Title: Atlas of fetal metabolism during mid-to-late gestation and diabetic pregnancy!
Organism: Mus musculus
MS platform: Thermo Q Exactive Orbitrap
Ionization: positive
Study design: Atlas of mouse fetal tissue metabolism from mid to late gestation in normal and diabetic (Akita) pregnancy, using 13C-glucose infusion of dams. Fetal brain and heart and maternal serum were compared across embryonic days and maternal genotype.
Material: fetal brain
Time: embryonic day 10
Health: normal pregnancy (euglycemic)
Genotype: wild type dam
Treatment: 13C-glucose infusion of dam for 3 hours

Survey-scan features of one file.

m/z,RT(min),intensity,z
338.8053,17.70,1.7e4,-
506.7956,17.70,1.6e4,-
644.7074,17.70,1.3e4,-
728.6897,17.70,1.2e4,-
212.1361,17.70,1.1e4,-
608.7497,17.70,1.1e4,-
466.7779,17.70,9.3e3,-
384.7932,17.70,6.8e3,-
630.7314,17.70,6.7e3,-
566.7320,17.70,5.4e3,-
178.8733,17.75,7.5e4,-
298.8129,17.75,6.6e4,-
360.8129,17.75,4.3e4,-
276.8311,17.75,3.6e4,-
606.7517,17.75,2.5e4,-
338.8313,17.75,2.3e4,-
232.8415,17.75,2.0e4,-
460.7691,17.75,2.0e4,-
300.8109,17.75,1.9e4,-
422.8134,17.75,1.8e4,-
622.7259,17.75,1.5e4,-
376.7869,17.75,1.4e4,-
314.7867,17.75,1.3e4,-
522.7696,17.75,1.2e4,-
398.7699,17.75,1.2e4,-
362.8109,17.75,1.1e4,-
544.7515,17.75,1.1e4,-
278.8293,17.75,1.1e4,-
238.8751,17.75,8.5e3,-
438.7872,17.75,8.4e3,-
462.7672,17.75,7.8e3,-
354.7791,17.75,7.2e3,-
360.8285,17.75,6.1e3,-
128.0706,17.75,5.6e3,-
151.0864,17.75,5.0e3,-
180.1017,17.75,4.8e3,-
340.8294,17.81,2.1e4,-
238.8906,17.81,1.8e4,-
172.9193,17.81,1.6e4,-
316.8147,17.81,1.2e4,-
356.8035,17.81,1.2e4,-
422.7758,17.81,1.0e4,-
320.8361,17.81,1.0e4,-
438.7505,17.81,1.0e4,-
254.8645,17.81,9.4e3,-
212.8517,17.81,8.3e3,-
504.7200,17.81,7.4e3,-
234.8646,17.81,7.1e3,-
118.0527,17.81,6.9e3,-
216.9090,17.81,6.6e3,-
282.8801,17.81,6.5e3,-
488.7459,17.81,6.5e3,-
212.0734,17.81,5.8e3,-
212.9116,17.81,5.6e3,-
139.1229,17.81,4.2e3,-
138.0661,17.81,4.1e3,-
284.2941,17.81,4.0e3,-
194.8768,17.87,2.0e4,-
274.8578,17.87,1.5e4,-
250.8430,17.87,1.2e4,-
174.8958,17.87,1.0e4,-
316.8675,17.87,7.2e3,-
157.9794,17.87,6.4e3,-
516.8425,17.87,6.2e3,-
198.1233,17.87,5.1e3,-
154.9178,17.87,5.0e3,-
74.0970,17.93,3.8e4,-
218.8912,17.93,2.9e4,-
152.9200,17.93,2.2e4,-
258.8839,17.93,2.2e4,-
300.8408,17.93,1.8e4,-
196.8779,17.93,1.5e4,-
153.9577,17.93,1.5e4,-
406.8013,17.93,9.3e3,-
394.8450,17.93,8.4e3,-
220.8894,17.93,8.3e3,-
390.8270,17.93,6.3e3,-
260.8820,17.93,6.0e3,-
342.8264,17.93,5.9e3,-
276.8559,17.93,5.4e3,-
472.7708,17.93,5.0e3,-
370.2329,17.93,3.9e3,-
212.0628,17.99,3.8e4,-
234.8697,17.99,2.6e4,-
142.0264,17.99,2.4e4,-
137.9801,17.99,2.3e4,-
234.9224,17.99,9.5e3,-
211.9569,17.99,9.1e3,-
118.1205,17.99,8.2e3,-
235.9566,17.99,7.1e3,-
196.9378,17.99,5.8e3,-
118.0729,17.99,5.6e3,-
212.9407,17.99,5.3e3,-
322.9019,17.99,4.8e3,-
244.9077,17.99,4.5e3,-
139.9778,17.99,4.1e3,-
278.2110,17.99,4.0e3,-
202.9177,18.05,3.8e4,1
136.9461,18.05,2.6e4,-
178.9028,18.05,2.5e4,-
158.9219,18.05,1.7e4,-
219.9291,18.05,1.5e4,-
284.8667,18.05,1.4e4,-
218.0421,18.05,7.6e3,-
278.9118,18.05,6.5e3,-
112.9314,18.05,6.0e3,-
135.0804,18.05,4.7e3,-
156.1381,18.05,4.0e3,-
211.0672,18.05,3.6e3,-
209.0686,18.11,5.6e4,-
218.8953,18.11,3.4e4,-
242.9100,18.11,2.0e4,-
180.9039,18.11,1.7e4,-
289.9334,18.11,1.2e4,-
356.8889,18.11,1.1e4,-
378.8723,18.11,9.7e3,-
312.8994,18.11,8.3e3,-
238.1795,18.11,6.3e3,-
367.9106,18.11,4.7e3,-
484.8943,18.11,4.6e3,-
390.8762,18.17,6.4e3,-
434.8667,18.17,6.3e3,-
300.2012,18.17,5.5e3,-
212.0683,18.17,4.9e3,-
88.0583,18.17,3.6e3,-
292.9075,18.23,8.2e3,-
296.9172,18.23,7.3e3,-
438.8382,18.23,7.3e3,-
198.0068,18.23,5.4e3,-
128.9535,18.29,1.2e5,-
362.8970,18.29,8.4e3,-
89.0714,18.29,6.1e3,-
250.9328,18.29,5.5e3,-
225.1225,18.29,4.4e3,-
168.9459,18.35,5.8e4,-
226.9360,18.35,2.1e4,-
228.1955,18.35,1.3e4,-
422.8629,18.35,8.5e3,-
186.9116,18.35,5.4e3,-
118.0820,18.35,4.1e3,-
232.1173,18.35,4.0e3,-
142.9479,18.41,3.4e4,-
268.8928,18.41,1.6e4,-
175.1188,18.41,7.1e3,-
274.9355,18.41,6.1e3,-
185.1535,18.41,3.5e3,-
212.1743,18.47,4.2e4,-
140.9713,18.47,2.7e4,-
164.9299,18.47,2.3e4,-
234.9173,18.47,1.4e4,-
223.9539,18.47,9.0e3,-
184.9611,18.47,7.3e3,-
296.0507,18.47,7.1e3,-
180.9638,18.47,6.5e3,-
298.9211,18.47,5.0e3,-
189.1231,18.47,4.8e3,-
264.9331,18.47,4.7e3,-
87.0446,18.47,4.0e3,-
159.9955,18.47,3.9e3,-
358.8880,18.47,3.5e3,-
186.9438,18.53,5.2e4,1
120.9723,18.53,4.6e4,-
203.9555,18.53,3.1e4,-
206.9434,18.53,8.9e3,-
262.9377,18.53,7.3e3,-
222.9206,18.53,7.0e3,-
330.2011,18.53,4.7e3,-
278.9274,18.53,4.4e3,-
116.1072,18.53,4.4e3,-
200.2010,18.53,3.9e3,-
147.0762,18.53,3.9e3,-
162.9288,18.59,3.6e4,-
136.9497,18.59,1.9e4,-
228.9504,18.59,1.0e4,-
400.8806,18.59,5.0e3,-
405.1987,18.59,4.7e3,-
340.0282,18.59,4.3e3,-
176.1279,18.59,4.2e3,-
202.9214,18.65,4.2e4,-
218.9483,18.65,1.8e4,-
198.9615,18.65,8.3e3,-
126.0526,18.65,6.8e3,-
161.9985,18.65,5.8e3,-
137.0808,18.65,4.5e3,-
113.1076,18.65,4.2e3,-
458.8847,18.65,4.1e3,-
160.1079,18.65,3.9e3,-
212.0109,18.71,3.6e4,-
406.8866,18.71,7.9e3,-
122.9699,18.71,6.5e3,-
103.0869,18.71,4.3e3,-
118.0908,18.71,3.6e3,-
212.1182,18.77,1.0e4,-
188.9413,18.77,8.1e3,-
212.0695,18.77,6.8e3,-
156.9904,18.77,5.3e3,-
242.9991,18.77,5.3e3,-
104.0991,18.77,4.1e3,-
136.0214,18.83,3.4e4,-
198.0074,18.83,4.4e3,-
239.9320,18.89,6.5e3,-
175.1076,18.89,3.9e3,-
275.9561,18.89,3.8e3,-
340.9149,18.95,1.7e4,-
212.0740,18.95,1.0e4,-
179.0102,18.95,5.2e3,-
313.9543,18.95,4.5e3,-
206.1023,18.95,4.3e3,-
83.0609,18.95,3.8e3,-
296.9254,19.01,2.4e4,-
220.9249,19.01,8.4e3,-
147.0762,19.01,4.5e3,-
286.2007,19.01,4.4e3,-
146.9254,19.01,4.2e3,-
87.0446,19.01,3.9e3,-
118.0821,19.01,3.7e3,-
356.8891,19.01,3.6e3,-
177.9934,19.07,6.8e3,-
235.1170,19.07,6.5e3,-
161.0919,19.07,4.3e3,-
299.9557,19.07,4.1e3,-
217.9496,19.13,1.1e4,-
280.9832,19.13,5.4e3,-
271.2261,19.13,3.9e3,-
419.8913,19.13,3.9e3,-
154.0860,19.19,3.5e3,-
76.0399,19.25,2.1e4,-
258.9280,19.25,5.5e3,-
216.1593,19.25,5.0e3,-
116.1072,19.25,4.1e3,-
328.9777,19.25,3.6e3,-
212.0147,19.31,4.0e4,-
187.1075,19.31,5.0e3,-
199.0142,19.31,4.8e3,-
161.0499,19.31,4.4e3,-
118.0907,19.31,3.6e3,-
144.0428,19.37,5.9e3,-
306.9277,19.37,5.9e3,-
172.1694,19.37,3.9e3,-
84.0449,19.37,3.8e3,-
279.0927,19.37,3.7e3,-
124.0039,19.43,7.5e3,-
201.9726,19.43,7.5e3,-
237.0009,19.43,4.7e3,-
212.0599,19.49,3.6e4,-
195.9738,19.49,7.9e3,-
164.1280,19.49,4.2e3,-
139.1229,19.49,3.5e3,-
180.1016,19.49,3.4e3,-
212.1145,19.61,1.0e4,-
221.0737,19.61,3.8e3,-
112.0759,19.67,4.0e3,-
224.9407,19.67,3.9e3,-
212.1272,19.73,4.0e4,-
384.9045,19.73,6.9e3,-
392.2864,19.73,4.6e3,-
185.1536,19.73,3.7e3,-
212.0113,19.79,4.3e4,-
118.1005,19.79,5.1e3,-
342.1691,19.79,4.1e3,-
138.0661,19.79,3.8e3,-
432.8861,19.79,3.5e3,-
198.0007,19.85,3.3e4,-
118.0728,19.85,5.5e3,-
259.1483,19.85,4.3e3,-
90.1111,19.91,6.6e3,-
297.9474,19.91,4.2e3,-
200.1642,19.97,4.5e3,-
308.0903,19.97,4.1e3,-
174.0759,19.97,3.9e3,-
143.0395,20.03,1.3e5,-
178.9685,20.03,1.4e4,-
162.0704,20.03,1.2e4,-
288.1951,20.03,4.4e3,-
274.9434,20.08,1.6e4,-
120.0237,20.08,1.5e4,-
300.9225,20.08,1.1e4,-
155.1175,20.08,4.0e3,-
335.9062,20.14,5.6e3,-
360.9015,20.14,5.2e3,-
253.9661,20.14,4.6e3,-
152.0704,20.14,4.4e3,-
195.0049,20.14,4.2e3,-
415.9150,20.14,3.9e3,-
212.0525,20.20,1.5e4,-
102.0133,20.20,7.6e3,-
118.0527,20.20,6.3e3,-
164.1280,20.20,4.2e3,-
370.2327,20.20,3.8e3,-
212.1349,20.26,1.2e4,-
240.0476,20.26,6.4e3,-
275.9774,20.26,5.0e3,-
219.9887,20.26,4.9e3,-
135.0803,20.26,4.6e3,-
428.2744,20.26,4.6e3,-
286.2006,20.26,4.3e3,-
112.0759,20.26,4.2e3,-
212.1768,20.32,6.5e4,-
72.0814,20.32,3.1e4,-
104.0991,20.32,4.0e3,-
277.9698,20.32,3.9e3,-
89.1078,20.38,1.4e5,-
143.0107,20.38,4.2e3,-
352.9367,20.38,3.9e3,-
203.0063,20.44,1.3e4,-
257.9668,20.44,6.5e3,-
223.9798,20.44,5.4e3,-
84.0449,20.44,4.1e3,-
271.2261,20.44,3.6e3,-
219.9825,20.50,3.4e4,-
199.0141,20.50,5.3e3,-
206.1387,20.50,4.5e3,-
275.9559,20.50,4.4e3,-
200.9505,20.50,4.1e3,-
187.1439,20.50,3.7e3,-
133.0971,20.56,1.5e4,-
212.1145,20.56,9.1e3,-
220.1772,20.56,4.2e3,-
305.9349,20.56,3.9e3,-
212.0115,20.62,4.1e4,-
212.0808,20.62,1.5e4,-
340.0279,20.62,4.4e3,-
432.8866,20.62,4.1e3,-
214.9389,20.62,3.5e3,-
273.9594,20.67,5.6e4,-
212.1257,20.67,3.0e4,-
212.1382,20.67,1.3e4,-
180.0026,20.67,8.7e3,-
212.0497,20.67,7.2e3,-
437.8980,20.67,6.1e3,-
271.1426,20.67,5.3e3,-
331.9434,20.67,4.6e3,-
400.8815,20.67,4.3e3,-
155.1176,20.67,4.2e3,-
206.1022,20.73,4.6e3,-
232.1175,20.73,4.5e3,-
147.0762,20.79,4.6e3,-
187.1325,20.79,4.4e3,-
545.9975,20.85,4.5e3,-
212.0147,20.91,4.3e4,-
222.9458,20.97,8.0e3,-
129.0910,20.97,4.8e3,-
538.8380,20.97,4.4e3,-
145.0187,21.09,2.0e4,-
125.0379,21.09,1.4e4,-
127.0754,21.09,4.8e3,-
124.0437,21.09,4.4e3,-
161.0919,21.09,4.3e3,-
178.9928,21.09,4.2e3,-
445.0543,21.09,3.6e3,-
251.9776,21.15,2.3e4,-
163.0292,21.15,1.9e4,-
218.9839,21.15,9.6e3,-
274.9588,21.15,6.8e3,-
260.9426,21.15,4.7e3,-
164.1280,21.15,4.7e3,-
187.1075,21.15,4.4e3,-
392.2863,21.15,4.3e3,-
288.1951,21.15,4.0e3,-
212.0116,21.20,5.3e4,1
359.9212,21.20,9.6e3,-
87.0445,21.20,4.4e3,-
306.9278,21.20,4.4e3,-
180.1017,21.20,3.8e3,-
299.9556,21.20,3.8e3,-
188.1755,21.26,3.7e4,-
195.9826,21.26,3.7e4,-
212.1794,21.26,3.1e4,-
215.9732,21.26,1.6e4,-
277.9569,21.26,1.3e4,-
180.0864,21.26,7.9e3,-
140.0210,21.26,7.2e3,-
188.0917,21.26,5.2e3,-
190.1820,21.26,4.6e3,-
171.0535,21.26,4.2e3,-
453.9019,21.32,9.6e3,-
319.9290,21.32,5.0e3,-
84.0449,21.32,4.7e3,-
198.0164,21.32,4.7e3,-
271.0896,21.32,4.5e3,-
101.0600,21.32,4.0e3,-
100.0396,21.38,4.6e3,-
286.2007,21.38,3.9e3,-
245.0194,21.43,1.0e4,-
294.0245,21.43,7.9e3,-
235.9773,21.43,4.7e3,-
207.0726,21.43,3.9e3,-
197.0166,21.49,8.6e4,-
199.9958,21.49,2.5e4,-
212.1206,21.49,4.8e3,-
153.9577,21.49,4.0e3,-
201.0297,21.49,4.0e3,-
164.0667,21.55,1.5e5,-
96.9577,21.55,1.6e4,-
216.0476,21.55,1.2e4,-
212.0699,21.55,8.0e3,-
156.9903,21.55,7.4e3,-
155.9900,21.55,7.1e3,-
123.0072,21.55,6.5e3,-
138.0704,21.55,6.5e3,-
